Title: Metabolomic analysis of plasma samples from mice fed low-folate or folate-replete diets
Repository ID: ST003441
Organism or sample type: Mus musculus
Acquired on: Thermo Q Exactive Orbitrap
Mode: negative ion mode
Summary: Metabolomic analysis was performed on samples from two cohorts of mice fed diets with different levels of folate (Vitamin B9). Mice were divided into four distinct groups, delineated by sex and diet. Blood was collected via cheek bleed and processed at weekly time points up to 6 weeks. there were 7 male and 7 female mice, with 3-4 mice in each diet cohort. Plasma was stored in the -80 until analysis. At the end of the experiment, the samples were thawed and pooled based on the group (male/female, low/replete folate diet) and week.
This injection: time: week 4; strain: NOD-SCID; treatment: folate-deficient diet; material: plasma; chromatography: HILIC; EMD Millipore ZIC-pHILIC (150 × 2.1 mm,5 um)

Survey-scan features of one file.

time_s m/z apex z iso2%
513 244.083 3.7e4 - -
513 256.879 3.5e4 - -
513 204.031 3.3e4 - -
514 111.009 3.2e5 - -
514 174.829 2.9e5 - -
514 208.986 2.7e5 - -
514 114.031 2.1e5 - -
514 226.013 1.8e5 - -
514 232.083 1.8e5 - -
514 112.988 1.2e5 - -
514 176.826 1.2e5 - -
514 201.077 7.0e4 - -
514 294.994 6.3e4 - -
514 374.869 6.1e4 - -
514 293.055 5.9e4 - -
514 305.055 4.7e4 - -
514 191.057 4.5e4 - -
514 124.988 4.2e4 - -
514 192.024 3.6e4 - -
514 203.093 3.4e4 - -
515 136.878 2.6e5 - -
515 138.876 2.4e5 - -
515 217.049 2.1e5 - -
515 301.105 1.7e5 - -
515 650.142 9.1e4 1 -
515 219.046 8.0e4 - -
515 140.873 7.9e4 - -
515 228.010 6.9e4 - -
515 247.041 6.8e4 - -
515 329.153 6.3e4 - -
515 417.181 5.9e4 - -
515 280.013 5.4e4 - -
515 195.011 5.3e4 - -
515 278.015 4.8e4 - -
515 338.959 4.3e4 - -
515 861.554 3.7e4 - -
515 277.932 3.4e4 - -
515 158.034 3.4e4 - -
517 330.920 4.2e5 1 42
517 311.126 3.8e5 1 -
517 258.921 3.6e5 - -
517 842.307 2.2e5 - -
517 336.899 2.0e5 1 -
517 276.932 1.9e5 - -
517 262.094 1.8e5 - -
517 268.902 1.6e5 - -
517 311.913 1.3e5 - -
517 420.647 1.2e5 - -
517 211.932 1.1e5 - -
517 329.923 1.1e5 - -
517 177.041 9.8e4 - -
517 213.078 7.4e4 - -
517 259.921 6.9e4 - -
517 335.903 5.7e4 - -
517 270.899 5.7e4 - -
517 190.036 5.4e4 - -
517 115.004 4.6e4 - -
517 260.919 4.3e4 - -
517 229.120 4.3e4 - -
517 135.895 3.7e4 - -
518 209.935 3.0e5 - -
518 257.925 1.1e5 - -
518 150.887 1.1e5 - -
518 212.929 7.5e4 - -
518 285.046 6.9e4 - -
518 275.936 6.1e4 - -
518 270.798 5.8e4 - -
518 376.137 5.4e4 - -
518 372.972 4.0e4 - -
518 218.811 3.9e4 - -
518 219.171 3.4e4 - -
518 154.881 3.4e4 - -
519 320.093 1.3e5 - -
519 362.957 1.1e5 - -
519 368.994 5.9e4 - -
519 256.048 5.8e4 - -
519 361.961 4.5e4 - -
519 216.810 4.0e4 - -
519 244.024 3.4e4 - -
520 360.012 4.7e5 - -
520 438.986 3.0e5 1 -
520 198.955 2.8e5 - -
520 287.912 1.7e5 1 35
520 990.910 1.4e5 - -
520 364.955 1.2e5 - -
520 987.025 1.0e5 - -
520 152.884 1.0e5 - -
520 843.309 9.7e4 - -
520 396.985 9.3e4 - -
520 304.017 9.2e4 - -
520 891.620 9.0e4 - -
520 994.908 8.6e4 - -
520 238.022 8.1e4 - -
520 277.051 6.8e4 - -
520 363.972 6.6e4 - -
520 145.062 6.4e4 - -
520 990.463 6.1e4 3 -
520 110.899 6.0e4 - -
520 252.942 5.2e4 - -
520 269.015 4.6e4 - -
